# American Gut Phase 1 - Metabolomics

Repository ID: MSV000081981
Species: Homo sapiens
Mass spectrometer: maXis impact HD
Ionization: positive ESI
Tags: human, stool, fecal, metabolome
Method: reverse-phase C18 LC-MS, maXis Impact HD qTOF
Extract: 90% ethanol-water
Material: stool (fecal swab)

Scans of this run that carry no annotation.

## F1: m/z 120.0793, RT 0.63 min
120.0809 100
78.9837 12
91.0507 10
96.9937 10
117.0430 10
103.0536 7
114.9679 4

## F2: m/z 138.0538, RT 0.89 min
138.0518 100
126.0459 15
135.0446 12
117.0397 7

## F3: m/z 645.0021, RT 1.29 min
493.4665 100
612.4094 71
642.6964 67
596.5899 63
305.1378 52
517.9692 46
603.0167 42
640.9811 37
345.0428 35
456.8034 35
573.6682 33

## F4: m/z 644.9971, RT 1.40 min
641.5078 100
361.3615 97
333.9514 92
576.8329 86
465.0858 65
639.3247 59
565.1262 57
375.9986 54
560.7636 54
349.8232 51
375.2163 51
418.9826 51
417.3290 49
518.1757 49
488.7547 46
549.9457 46
628.9938 43

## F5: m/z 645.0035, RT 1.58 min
645.0093 100
582.1987 31
641.5032 30
298.8098 26
514.0095 25
480.3526 25
440.9595 23
643.0200 22
378.8673 19
341.8807 15

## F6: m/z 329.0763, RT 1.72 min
293.0547 100
311.0670 76
329.0778 66
249.0655 21
312.0697 16
265.0620 14
294.0587 12
250.0685 9
283.0752 8
192.0681 7
295.0638 7
261.1313 6
196.0389 6
267.0862 5
193.0770 5
249.0329 5
209.0697 5
224.0422 5

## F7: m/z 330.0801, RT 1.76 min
311.0655 100
293.0538 87
249.0651 25
294.0580 19
312.0648 18
265.0593 14
330.0809 12
192.0670 11
209.0690 7
237.0628 7
193.0761 6
196.0354 5
266.0626 5
181.0702 3
250.0617 3
220.0613 3
224.0334 3
214.1176 3

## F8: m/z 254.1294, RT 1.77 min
239.1475 100
89.0575 64
133.0849 61
103.0380 36
207.1193 32
131.0677 23
121.0884 18
87.0429 14
151.0940 13
90.0622 12
213.9231 11
177.1058 10
235.1159 9
163.0936 9
195.1209 8
134.0902 7
203.9415 7
91.0517 6

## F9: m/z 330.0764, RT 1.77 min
293.0557 100
311.0652 81
249.0629 35
312.0664 24
294.0557 16
265.0612 16
193.0759 15
330.0803 12
266.0625 9
209.0703 8
192.0682 6
196.0363 4
224.0316 4
221.0707 3
250.0605 3
181.0739 3
277.0818 3
265.0105 2

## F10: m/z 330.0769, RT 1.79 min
311.0637 100
293.0550 79
330.0792 32
265.0590 22
249.0661 18
312.0672 15
294.0567 14
250.0677 6
221.0669 5
266.0586 5
224.0333 5
196.0385 4
237.0676 4
193.0711 3
283.0699 3
295.0581 3
141.0506 3
192.0668 3

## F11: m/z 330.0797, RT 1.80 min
311.0647 100
293.0546 61
265.0594 24
330.0784 23
249.0646 23
312.0674 17
294.0600 15
266.0625 7
224.0347 5
283.0717 4
166.0504 3
181.0752 3
193.0694 3
180.0426 3
209.0715 3
196.0544 2
292.9979 2

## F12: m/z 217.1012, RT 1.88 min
217.1049 100
194.9393 23
192.9485 10
211.0123 6

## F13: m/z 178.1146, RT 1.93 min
172.9557 100
91.0498 89
119.0531 89
128.9485 59
113.9655 52
154.9695 52

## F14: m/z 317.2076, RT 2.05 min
275.1064 100
315.0707 70
172.1352 67
263.1513 62
301.0672 52
297.0443 50
183.1231 45
181.1331 42
217.0135 42
190.0130 41
89.0606 38
314.8786 38
270.0261 36
237.9700 33
264.1497 33
280.0441 33
243.7919 32
253.0169 32

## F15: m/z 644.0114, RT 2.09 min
644.0148 100
149.9585 13
544.6620 12
364.9962 10
339.2122 8
323.0616 8
203.1353 7
578.3923 7
622.0215 6
205.9974 6
602.0204 6
257.9908 6
371.9766 6
529.8843 6
559.8730 6
563.6508 6
603.0124 5
642.1220 5

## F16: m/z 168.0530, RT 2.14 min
168.0524 100
148.0574 15
126.0433 10
162.0148 9
139.0616 8
134.0303 7
155.0428 6
163.0310 6
152.0295 5
113.0323 5
125.9827 4
132.9831 4
143.9709 3

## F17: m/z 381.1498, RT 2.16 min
234.1243 100
379.1403 25
200.9453 17
323.0495 13
86.0354 12
319.1144 11
163.0158 10
173.9049 9
251.0830 9
115.9603 8
231.0627 8
273.0532 8
273.0712 8
278.1065 8
282.0533 8
285.8739 8
335.0569 8
312.2530 7

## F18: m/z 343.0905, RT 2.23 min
325.0816 100
343.0950 79
307.0695 75
326.0849 19
239.1491 15
246.9185 11
196.0461 10
235.0915 9
207.0795 9
191.0578 9
163.0641 8
308.0700 8
249.0415 8
253.0904 8
307.3781 8
203.1268 7
208.0931 7
238.9076 7

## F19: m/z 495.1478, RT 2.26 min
495.1502 100
479.1839 11
331.1779 10
362.9558 10
375.1951 9
385.1981 9
441.9848 9
478.9703 9
434.1684 8
362.8389 8
167.0081 7
211.0371 7
345.1058 7
173.1229 6
327.1426 6
467.2100 6
173.9936 6
149.0298 6

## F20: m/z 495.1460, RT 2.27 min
495.1437 100
375.1953 21
137.0163 13
376.2166 12
309.9189 12
290.0666 12
426.9534 11
493.1821 11
472.9842 10
368.1923 10
131.1048 8
415.1871 8
376.9466 8
445.5289 7
157.0781 7
284.1395 7
288.9233 7
283.1181 7

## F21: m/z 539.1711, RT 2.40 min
539.1738 100
419.2252 10
239.0873 6
299.2772 4
357.8527 4
490.1532 4
393.0313 4
524.3099 4
115.9544 4
274.0689 4
199.0612 4
302.1372 4
371.1006 3
425.1875 3
509.0110 3
522.2073 3
416.1962 3
142.9389 3

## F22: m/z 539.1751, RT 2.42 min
539.1755 100
223.0284 11
358.0112 11
430.0747 10
343.9395 9
421.1813 9
516.7261 9
523.2641 9
375.1959 9
286.0115 8
340.1953 8
331.2127 8
401.7625 8
447.1913 8
378.1471 7
321.0151 7
491.2942 7
377.1520 7

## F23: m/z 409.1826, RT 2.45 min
407.1884 100
409.1832 100
363.1696 3
407.0771 3
407.1069 3
99.0063 2
349.1887 2
352.8037 2
274.1525 2

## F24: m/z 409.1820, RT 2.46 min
407.1876 100
409.1812 99
349.1795 8
407.1332 3
360.9681 3
383.9891 3
140.0755 2
240.0819 2
174.1088 2
207.1492 2
376.0762 2

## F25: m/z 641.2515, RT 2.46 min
371.2278 100
89.0584 25
372.2293 21
133.0845 20
271.0307 15
156.0105 12
177.1108 12
221.1343 4
373.2341 3
134.0879 3
87.0435 2
272.0323 2
178.1121 2

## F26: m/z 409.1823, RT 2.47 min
407.1873 100
409.1859 21
349.1831 15
350.1838 3

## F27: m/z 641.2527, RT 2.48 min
371.2253 100
372.2298 28
133.0844 22
89.0590 18
177.1115 15
156.0095 11
271.0311 10
283.1781 3
371.1427 3
221.1368 3
273.0286 3
373.2342 2
563.3753 2

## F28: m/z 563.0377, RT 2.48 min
293.0127 100
294.0145 16
481.2679 12
293.1064 10
271.0312 8
311.0247 6
363.0070 6
293.0715 4
284.0472 4
272.0322 3
137.0013 3
516.0430 3
273.0309 3
344.9954 3
346.0117 3
270.9910 2
161.1339 2
222.9931 2

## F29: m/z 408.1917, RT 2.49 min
408.1916 100
349.1830 58
350.1851 8
389.0767 3
371.0654 2

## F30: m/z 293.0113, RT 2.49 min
293.0155 100
134.0467 12
193.1400 10
138.8322 10
202.1039 9
146.0571 9
291.1253 8
195.0295 8
239.1573 7
235.1043 7
273.1245 7
150.0956 6
146.0126 6
156.0066 6
174.0976 5
181.1188 5
271.0370 5
229.0759 5

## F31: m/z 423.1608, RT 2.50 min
421.1677 100
423.1620 69
363.1635 21
99.9890 6
240.1003 5
421.0812 4
250.0768 4
408.6979 4
321.1267 3
163.0281 3
207.0467 3
369.1814 3
376.3805 3
261.1442 3
271.0252 3
358.9270 3
189.0101 3
252.0808 3

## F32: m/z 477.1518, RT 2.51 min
309.0483 100
477.1521 62
291.0410 44
327.0600 23
310.0497 22
263.0461 15
311.0535 15
347.0156 10
328.0705 10
235.0460 10
307.8725 9
187.0589 8
421.9843 8
174.9838 8
271.0305 8
349.1460 7
197.1088 7
283.0660 7

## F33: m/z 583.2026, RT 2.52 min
583.1976 100
463.2502 26
437.7737 12
474.9970 11
464.2546 10
477.0274 10
568.2805 10
481.2740 9
295.9301 9
456.3612 9
546.6495 8
202.1049 8
570.4152 8
400.0765 8
364.1431 7
437.2380 7
311.2106 6
432.9754 6

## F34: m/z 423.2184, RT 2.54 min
423.2216 100
421.1700 58
421.0965 20
263.0464 12
227.0713 10
311.9421 9
331.2082 9
89.0611 8
403.1067 8
250.7894 7
261.8560 7
140.9899 7
229.0656 7
301.1438 7
239.0853 6
421.2357 6
183.0113 5
264.0500 5

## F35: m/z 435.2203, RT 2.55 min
435.2264 100
349.1978 49
414.8141 41
415.2610 32
432.2036 32
204.9220 25
177.1091 24
283.0148 23
396.9403 22
117.9549 21
133.0844 21
397.1518 21
402.0780 20
181.0964 19
221.0375 19
261.1338 19
401.0715 19
311.2203 18

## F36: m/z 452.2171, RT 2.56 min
452.2219 100
349.1815 16
341.2338 15
130.0547 9
133.0646 8
275.1064 8
395.9973 8
248.8335 7
449.1935 6
238.9252 6
189.1247 6
408.2068 5
422.1164 5
277.0982 5
305.1592 5
374.9438 5
320.1271 4
339.2237 4

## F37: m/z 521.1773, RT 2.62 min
309.0511 100
521.1744 75
291.0389 57
263.0455 34
310.0573 17
235.0486 10
207.0527 8
292.0447 8
265.0589 6
417.9967 5
485.1530 5
178.9969 5
477.9946 5
305.0514 5
459.0553 5
179.1379 5
179.0559 5
328.0593 4

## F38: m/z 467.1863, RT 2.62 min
465.1948 100
467.1839 78
407.1886 21
132.0973 6
203.8815 6
374.1300 6
322.3823 5
407.2390 5
181.0304 5
408.2078 5
219.0000 5
349.1942 5
178.9613 4
292.1317 4
367.8305 4
378.1304 4
449.2321 4
288.0760 4

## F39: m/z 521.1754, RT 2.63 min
309.0514 100
291.0361 50
521.1722 44
310.0539 16
263.0424 13
292.0417 12
133.0818 8
236.0557 8
479.5811 7
518.2213 7
355.0870 7
325.0540 6
365.1060 6
154.0531 6
301.1719 6
460.9405 5
466.1070 5
277.8786 5

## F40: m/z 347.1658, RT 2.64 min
347.1658 100
151.1533 7
297.1444 6
258.0861 5
326.3871 5
288.1356 5
345.2546 5
159.0807 4
173.0937 4
329.1099 4
312.2280 4
289.1148 4
345.1430 4
186.1530 4
215.1127 3

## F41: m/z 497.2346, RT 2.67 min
497.2365 100
495.2426 64
187.0591 2
451.2286 2
476.1989 1
247.1104 1
407.1862 1
173.0937 1
486.9396 1

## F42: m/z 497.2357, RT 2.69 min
497.2362 100
495.2404 92
437.2399 6

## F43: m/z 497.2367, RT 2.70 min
495.2409 100
497.2389 18
437.2330 10
438.2385 2

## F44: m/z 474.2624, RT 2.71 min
459.2791 100
133.0845 38
89.0584 37
177.1114 21
460.2799 11
221.1367 7
103.0382 5
87.0428 4
415.2546 3
265.1615 3
309.1888 3
134.0887 2
131.0700 2

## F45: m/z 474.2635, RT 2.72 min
459.2803 100
133.0848 53
89.0585 42
177.1119 23
103.0385 20
460.2817 11
221.1378 5
87.0422 5
415.2548 4
265.1615 4
147.0648 3
191.0911 3
371.2252 3
235.1207 3
131.0698 2
327.2030 2
178.1191 2
104.0416 2

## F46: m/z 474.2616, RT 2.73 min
459.2780 100
89.0585 72
133.0849 52
103.0382 31
177.1108 29
460.2819 17
131.0687 13
191.0894 8
353.2108 6
235.1140 6
87.0427 6
385.2043 5
104.0448 4
190.1460 4
217.1974 4
309.2109 4
297.1888 4
347.1410 4

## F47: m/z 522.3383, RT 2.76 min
503.3053 100
520.3326 94
133.0847 45
89.0585 44
177.1116 23
504.3080 21
221.1365 6
522.3388 6
505.3126 5
459.2788 4
265.1653 3
309.1915 3
87.0432 3
134.0889 3
415.2549 2
131.0690 2

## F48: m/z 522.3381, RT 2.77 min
503.3058 100
520.3323 88
133.0847 43
89.0585 41
504.3088 21
177.1107 19
221.1369 8
522.3388 5
505.3109 4
265.1634 4
134.0887 3
459.2799 3
309.1890 3
87.0432 2
178.1147 2

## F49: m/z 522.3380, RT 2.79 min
503.3064 100
520.3324 93
133.0851 47
89.0585 45
504.3100 24
177.1114 20
221.1373 7
522.3397 6
505.3115 5
134.0883 3
265.1628 3
87.0429 3
309.1900 3
459.2787 3
353.2162 3
283.1747 2

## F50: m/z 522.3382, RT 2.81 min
503.3067 100
520.3328 97
133.0848 51
89.0589 48
504.3093 25
177.1105 22
522.3380 5
221.1383 5
265.1648 4
505.3170 4
90.0613 4
415.2558 3
309.1906 3
131.0713 3
134.0874 2

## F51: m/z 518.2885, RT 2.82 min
503.3046 100
89.0587 82
133.0845 71
177.1116 55
103.0377 27
504.3105 20
87.0424 17
134.0870 15
518.2866 11
309.1905 11
221.1330 10
265.1639 8
147.0637 7
131.0690 6
235.1191 6
90.0632 6
279.1474 6
415.2546 5

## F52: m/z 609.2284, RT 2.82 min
309.0502 100
609.2286 82
291.0386 79
263.0418 37
310.0536 33
203.0038 13
367.8857 13
595.4995 13
327.0556 10
207.0623 9
235.0529 9
292.0406 9
243.0569 8
564.2252 8
591.3559 8
248.9128 8
354.0441 7
515.2007 7

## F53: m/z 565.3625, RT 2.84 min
547.3324 100
89.0585 74
133.0849 69
565.3610 42
548.3366 31
177.1104 24
549.3381 10
87.0422 5
131.0707 4
221.1388 4
178.1150 3
134.0870 3
90.0617 3
503.3033 3
397.2465 3
283.1707 3
239.1494 2
175.0970 2

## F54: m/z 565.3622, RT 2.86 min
547.3315 100
133.0851 55
89.0586 55
565.3619 36
548.3359 26
177.1107 24
87.0426 5
221.1383 4
549.3369 4
265.1638 4
131.0694 3
134.0872 3
175.0967 3
309.1888 3
353.2173 2

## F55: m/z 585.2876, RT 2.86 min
585.2897 100
583.2950 41
583.2241 1
583.1957 1
224.0994 1
449.2445 1

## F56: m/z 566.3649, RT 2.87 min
564.3586 100
547.3319 65
133.0849 34
89.0587 31
548.3348 16
177.1102 14
566.3654 5
221.1374 4
549.3360 3
134.0887 3
309.1903 2
87.0427 2
265.1632 2

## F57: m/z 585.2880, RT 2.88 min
583.2933 100
585.2904 41
525.2878 8
526.2968 2

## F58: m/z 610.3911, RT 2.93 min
608.3852 100
591.3589 49
89.0586 36
133.0850 34
592.3620 12
177.1112 11
610.3924 7
593.3665 4
221.1368 4
87.0426 3
134.0889 2
90.0626 2
309.1926 2
131.0690 2

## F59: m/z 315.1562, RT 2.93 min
315.1555 100
293.1423 10
251.0738 8
145.0173 8
207.0520 8
277.0923 7
233.0704 6
196.0862 5
218.0974 4
294.1436 4
144.0743 4
208.0564 4
271.1277 3
249.1149 3
189.0445 3
181.0353 3
90.0633 3
177.1089 2

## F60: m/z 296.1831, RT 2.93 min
89.0587 100
133.0849 58
177.1123 35
102.0660 34
124.0802 21
87.0450 17
155.1004 15
80.0542 11
134.0913 7
111.0705 7
265.1688 6
226.9788 6
279.2391 5
294.1034 5
135.0978 5
261.1006 5
235.2247 5
146.1008 5
